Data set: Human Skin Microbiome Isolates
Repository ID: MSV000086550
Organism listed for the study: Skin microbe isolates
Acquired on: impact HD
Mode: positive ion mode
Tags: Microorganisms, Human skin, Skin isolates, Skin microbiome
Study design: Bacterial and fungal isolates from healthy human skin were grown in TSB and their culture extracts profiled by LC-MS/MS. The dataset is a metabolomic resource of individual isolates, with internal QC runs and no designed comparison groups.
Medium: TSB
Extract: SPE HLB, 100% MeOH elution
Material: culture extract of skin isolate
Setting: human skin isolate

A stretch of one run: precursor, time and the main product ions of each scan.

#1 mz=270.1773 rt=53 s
**dominant, above 50% of base peak** 211.1244 183.1264
**major, 15-50%** 98.0265 270.1760
**minor, 4-15%** 141.0741 166.0983 138.1000 130.9733 212.1275 148.9857 110.0283 113.0755 184.1290 253.1480 84.0440
**trace, below 4%** 85.0031 86.0606 98.9423 99.0290 167.0006 155.0546 120.0501 182.1417 105.0384 139.1027 195.0008 169.0747 154.0462

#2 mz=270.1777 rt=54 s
**dominant, above 50% of base peak** 211.1241 183.1269
**major, 15-50%** 98.0267 166.0982
**minor, 4-15%** 130.9725 141.0755 270.1767 148.9859 138.1014 113.0755 86.0604 184.1298 212.1268 110.0378 253.1515
**trace, below 4%** 70.0268 166.9987 182.1421 210.1384 225.1505 112.0558 84.0466 165.1149 99.0285

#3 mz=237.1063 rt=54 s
**dominant, above 50% of base peak** 120.0501
**major, 15-50%** 119.0426
**minor, 4-15%** 103.0208 166.0619 164.9596 190.1011 121.0536 118.0353 98.9418 132.9285 177.0117 110.0400 130.9722
**trace, below 4%** 191.1051 158.9967 131.0212 148.9888 172.0867 84.0445 91.0191 130.0350 107.0177 176.9822 156.0585 165.0108

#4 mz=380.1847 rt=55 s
**dominant, above 50% of base peak** 156.0517 110.0394
**major, 15-50%** 380.1836 157.0558 197.1048
**minor, 4-15%** 86.0611 173.1020 136.0501 169.0761 129.0349 70.0262 141.0371 93.0102 269.1445 111.0427 171.0513 139.0604 129.0744
**trace, below 4%** 111.0624 188.0498 127.0554 164.9575 84.0098 95.0258 217.0931 183.1286 211.1236 116.0395

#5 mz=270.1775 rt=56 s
**dominant, above 50% of base peak** 211.1237 183.1264
**major, 15-50%** 98.0270 270.1769 141.0748
**minor, 4-15%** 113.0762 138.1001 166.0983 130.9720 212.1270 253.1496 148.9854 184.1314 110.0295 86.0609 166.9994
**trace, below 4%** 225.1500 182.1418 112.0538 129.0726 127.0592 155.0567 85.0029 120.0530 139.1050 210.1397

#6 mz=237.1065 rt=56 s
**dominant, above 50% of base peak** 120.0504
**major, 15-50%** 119.0426
**minor, 4-15%** 103.0215 164.9599 190.1000 172.0886 166.0631 121.0529 98.9417 150.9435 130.9734 118.0345 146.9471
**trace, below 4%** 191.1045 149.0326 132.9310 136.0467 107.0157 158.9967 165.0085 131.0214 157.0637 177.0128 146.0366

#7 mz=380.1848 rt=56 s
**dominant, above 50% of base peak** 156.0517 110.0396
**major, 15-50%** 197.1075 157.0535
**minor, 4-15%** 380.1837 155.0555 173.1046 129.0744 83.0237 188.0501 86.0615 211.1260 130.9734 140.0410 279.1281 141.0371 146.0300 212.1192 165.0286 198.1049
**trace, below 4%** 166.0365 70.0260 187.0914 235.0589 225.1244

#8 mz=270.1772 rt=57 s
**dominant, above 50% of base peak** 211.1240 183.1268
**major, 15-50%** 98.0269 270.1769 138.1010
**minor, 4-15%** 166.0985 212.1281 141.0756 113.0761 148.9853 130.9720 110.0299 86.0619 184.1280
**trace, below 4%** 166.9993 253.1487 142.0786 84.0442 98.9422 99.0337 182.1423 70.0285 120.0504 155.0535 114.0594

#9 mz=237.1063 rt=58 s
**dominant, above 50% of base peak** 120.0506
**major, 15-50%** 119.0417 164.9604 103.0212
**minor, 4-15%** 190.1011 98.9414 91.0192 118.0359 166.0604 121.0539 177.0097 132.9306 158.9980 116.9570 146.9466 130.9724 148.9845 172.0869 150.9424 102.9135 120.9776 84.0463 130.0356 118.9110 70.0266
**trace, below 4%** 151.9480 165.0125 178.9386

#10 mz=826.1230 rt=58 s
**dominant, above 50% of base peak** 622.0293
**major, 15-50%** 188.0487 623.0294
**minor, 4-15%** 205.0773
**trace, below 4%** 189.0528 146.0333 206.0800 624.0284

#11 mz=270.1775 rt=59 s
**dominant, above 50% of base peak** 211.1241 183.1266
**major, 15-50%** 98.0266 270.1781 141.0747
**minor, 4-15%** 138.1005 212.1276 166.0991 130.9744 148.9848 184.1309 86.0604 113.0759 176.9834 112.9583 110.0295
**trace, below 4%** 253.1507 70.0269 120.0506 105.0367 113.0047 166.9985 84.0453 182.1417 165.1134 122.0639 98.9412

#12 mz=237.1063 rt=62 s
**dominant, above 50% of base peak** 120.0504 119.0425
**major, 15-50%** 164.9609 118.0348 130.9731 190.1013 103.0222 98.9419 91.0195 105.0381 146.9962 144.0518 110.0406
**minor, 4-15%** 146.9467 132.9308 172.0894 173.0915 148.9849 158.9977 116.9331 72.8991 191.1039 121.0519 134.9691 138.9923 166.0629 150.9445 165.0131
